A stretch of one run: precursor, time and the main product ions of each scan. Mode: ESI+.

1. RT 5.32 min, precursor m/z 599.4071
409.261 (100%)  409.763 (50%)  410.257 (43%)  321.279 (27%)  437.227 (22%)  408.261 (20%)  410.755 (18%)  439.217 (8%)  411.258 (7%)  335.182 (7%)  322.292 (6%)  440.223 (6%)  408.763 (6%)  336.194 (5%)

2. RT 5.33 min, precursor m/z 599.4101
409.762 (100%)  409.261 (63%)  410.758 (44%)  321.285 (34%)  410.252 (30%)  411.265 (24%)  437.222 (24%)  375.196 (17%)  439.220 (16%)  303.267 (14%)  337.190 (13%)  220.114 (12%)  285.275 (12%)  322.296 (12%)

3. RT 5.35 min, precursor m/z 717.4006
337.104 (100%)  338.112 (27%)  403.280 (16%)  365.134 (15%)  404.284 (7%)  247.835 (4%)  338.659 (4%)  183.033 (4%)  242.847 (4%)  338.070 (4%)  361.161 (4%)  365.270 (4%)  458.793 (3%)  377.267 (3%)

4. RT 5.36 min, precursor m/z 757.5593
403.281 (100%)  377.266 (88%)  404.284 (31%)  378.268 (11%)  405.287 (5%)  379.273 (4%)  401.253 (4%)  403.207 (3%)

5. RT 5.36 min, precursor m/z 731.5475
377.268 (100%)  378.266 (34%)  707.783 (9%)  369.170 (8%)  175.080 (8%)  363.966 (8%)  403.304 (8%)  132.979 (7%)  350.881 (7%)  353.256 (7%)  365.175 (7%)  379.454 (7%)  616.076 (6%)  299.265 (5%)

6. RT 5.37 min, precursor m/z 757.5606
403.282 (100%)  377.268 (80%)  404.288 (33%)  378.273 (17%)  401.270 (10%)  379.287 (8%)  405.288 (6%)  408.025 (5%)  377.211 (5%)  125.022 (4%)  667.243 (3%)  405.322 (3%)  446.966 (3%)  337.119 (3%)

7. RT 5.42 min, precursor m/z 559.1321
559.131 (100%)  357.080 (8%)  374.104 (4%)  373.107 (4%)  372.104 (4%)  77.000 (2%)  225.043 (2%)  497.369 (2%)  501.192 (2%)  223.061 (2%)  356.066 (2%)  403.278 (2%)  358.056 (2%)  496.320 (2%)

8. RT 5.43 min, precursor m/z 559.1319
559.130 (100%)  358.063 (3%)  356.074 (2%)  375.100 (2%)  372.112 (2%)  224.079 (2%)  373.111 (2%)  371.098 (2%)  374.101 (2%)  225.062 (2%)  357.062 (2%)  223.060 (2%)  151.086 (1%)  225.046 (1%)

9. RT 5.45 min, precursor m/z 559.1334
559.128 (100%)  403.293 (7%)  545.162 (5%)  103.071 (5%)  421.176 (4%)  175.082 (4%)  223.059 (4%)  297.061 (4%)  438.213 (4%)  238.942 (4%)  334.144 (4%)  299.080 (3%)  484.573 (3%)  542.492 (3%)

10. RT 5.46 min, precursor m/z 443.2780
443.279 (100%)  381.291 (6%)  441.236 (5%)  383.258 (5%)  441.325 (5%)  285.261 (4%)  384.261 (4%)  302.819 (4%)  264.975 (4%)  441.271 (4%)  379.280 (3%)  304.273 (3%)  82.938 (3%)  301.251 (3%)

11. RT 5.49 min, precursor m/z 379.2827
379.282 (100%)  377.264 (6%)  301.250 (4%)  255.233 (4%)  135.105 (3%)  184.035 (3%)  201.078 (3%)  358.270 (3%)  259.246 (3%)  351.231 (3%)  377.322 (3%)  116.966 (2%)  207.209 (2%)  377.113 (2%)

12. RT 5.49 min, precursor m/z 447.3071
447.311 (100%)  445.231 (14%)  380.836 (10%)  303.160 (8%)  430.085 (7%)  185.043 (7%)  421.776 (7%)  445.367 (6%)  423.860 (6%)  419.299 (6%)  327.189 (6%)  345.015 (6%)  119.079 (5%)  445.289 (5%)

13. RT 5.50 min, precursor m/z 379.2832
379.284 (100%)  377.265 (15%)  339.178 (9%)  279.267 (9%)  181.199 (7%)  121.027 (7%)  331.216 (6%)  145.035 (6%)  197.868 (5%)  209.025 (5%)  324.975 (5%)  267.006 (5%)  353.103 (5%)  297.279 (4%)

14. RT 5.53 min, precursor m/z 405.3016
405.299 (100%)  403.283 (83%)  385.354 (9%)  267.165 (8%)  220.129 (6%)  163.069 (5%)  349.132 (5%)  105.023 (5%)  403.034 (5%)  149.129 (4%)

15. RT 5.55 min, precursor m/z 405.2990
405.299 (100%)  403.282 (73%)  125.016 (4%)  198.983 (4%)  163.067 (3%)  342.925 (3%)  273.870 (2%)  321.231 (2%)  388.336 (2%)  344.802 (2%)  353.850 (2%)  377.654 (2%)  380.016 (2%)  373.235 (2%)

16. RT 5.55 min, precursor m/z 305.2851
305.284 (100%)  303.173 (93%)  287.261 (68%)  131.049 (64%)  277.934 (64%)  219.227 (59%)  252.901 (59%)  74.991 (57%)  117.066 (52%)  151.150 (52%)  300.920 (45%)  257.931 (41%)  238.001 (39%)

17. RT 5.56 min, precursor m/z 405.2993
403.283 (100%)  405.297 (86%)  403.231 (12%)  163.071 (10%)  380.985 (8%)  125.011 (7%)  135.117 (7%)  285.251 (6%)  323.361 (4%)  398.816 (4%)  217.970 (3%)

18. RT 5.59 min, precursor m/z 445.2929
445.293 (100%)  386.262 (9%)  385.266 (7%)  311.090 (7%)  443.231 (7%)  443.331 (7%)  316.108 (7%)  111.053 (5%)  193.965 (5%)  443.281 (5%)  97.059 (4%)  319.190 (4%)  385.021 (4%)  384.738 (4%)

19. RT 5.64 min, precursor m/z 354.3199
331.301 (100%)  332.312 (38%)  314.294 (31%)  354.323 (25%)  295.277 (24%)  313.291 (24%)  333.299 (16%)  117.069 (15%)  131.083 (12%)  147.063 (9%)  136.084 (8%)  159.116 (8%)  247.202 (8%)  275.235 (8%)

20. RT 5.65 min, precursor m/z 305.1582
305.159 (100%)  281.900 (10%)  237.900 (9%)  109.063 (7%)  242.069 (7%)  225.933 (6%)  262.887 (5%)

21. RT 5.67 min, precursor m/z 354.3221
331.299 (100%)  354.319 (70%)  332.307 (34%)  313.287 (28%)  117.069 (15%)  76.998 (12%)  131.090 (12%)  333.308 (11%)  349.309 (10%)  295.267 (10%)  75.016 (7%)  75.030 (7%)  95.014 (7%)  351.836 (7%)

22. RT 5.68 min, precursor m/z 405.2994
405.301 (100%)  403.280 (44%)  149.056 (11%)  163.078 (8%)  403.235 (7%)  267.878 (6%)  137.094 (5%)  272.150 (5%)  233.897 (5%)  121.949 (4%)  358.822 (4%)  385.328 (4%)  266.040 (4%)  361.343 (4%)

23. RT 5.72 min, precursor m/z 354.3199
331.305 (100%)  354.322 (84%)  332.308 (30%)  131.084 (18%)  117.067 (14%)  95.013 (13%)  314.299 (13%)  129.073 (12%)  83.046 (11%)  349.311 (11%)  220.059 (11%)  90.035 (11%)  109.093 (10%)  125.056 (10%)

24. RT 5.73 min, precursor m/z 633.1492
633.148 (100%)  373.096 (8%)  447.123 (7%)  357.068 (5%)  223.069 (4%)  224.064 (3%)  372.108 (3%)  355.071 (3%)  299.067 (2%)  286.005 (2%)  374.093 (2%)  371.103 (2%)  614.466 (2%)  301.057 (2%)

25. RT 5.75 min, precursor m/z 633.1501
633.152 (100%)  373.102 (13%)  357.070 (8%)  224.062 (4%)  355.066 (4%)  223.061 (4%)  225.066 (4%)  301.064 (3%)  447.119 (3%)  299.063 (3%)  356.072 (2%)  297.083 (2%)  372.095 (2%)  431.081 (2%)

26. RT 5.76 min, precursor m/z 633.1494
633.148 (100%)  373.099 (7%)  371.095 (5%)  223.062 (4%)  357.061 (3%)  447.119 (3%)  594.260 (3%)  374.093 (2%)  372.106 (2%)  309.083 (2%)  225.062 (2%)  287.001 (2%)  431.078 (2%)  138.914 (2%)

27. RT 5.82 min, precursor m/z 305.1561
305.157 (100%)  303.151 (15%)  252.914 (9%)  281.902 (9%)  265.070 (8%)  239.104 (8%)  169.029 (8%)  250.203 (7%)  135.921 (7%)  244.956 (6%)  280.905 (6%)  154.083 (5%)

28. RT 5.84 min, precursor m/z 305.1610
287.170 (100%)  298.902 (95%)  225.899 (89%)  286.122 (86%)  281.905 (81%)  200.066 (78%)  123.102 (76%)  276.043 (70%)  303.082 (70%)  219.109 (65%)  234.891 (65%)  218.122 (59%)  261.126 (59%)  176.950 (57%)

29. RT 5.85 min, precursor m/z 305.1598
280.897 (100%)  298.916 (48%)  245.870 (39%)  290.891 (37%)  155.986 (35%)  287.029 (32%)  93.069 (29%)  243.221 (28%)  225.151 (27%)  193.946 (25%)  300.903 (25%)  193.906 (24%)  303.103 (23%)

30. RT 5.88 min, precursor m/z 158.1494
115.970 (100%)  74.924 (76%)  112.074 (71%)  115.933 (56%)  116.101 (49%)  117.956 (44%)  116.960 (40%)  102.087 (38%)

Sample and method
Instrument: maXis
Sample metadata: run type: blank
Dataset: DrugMetabolism
Tags: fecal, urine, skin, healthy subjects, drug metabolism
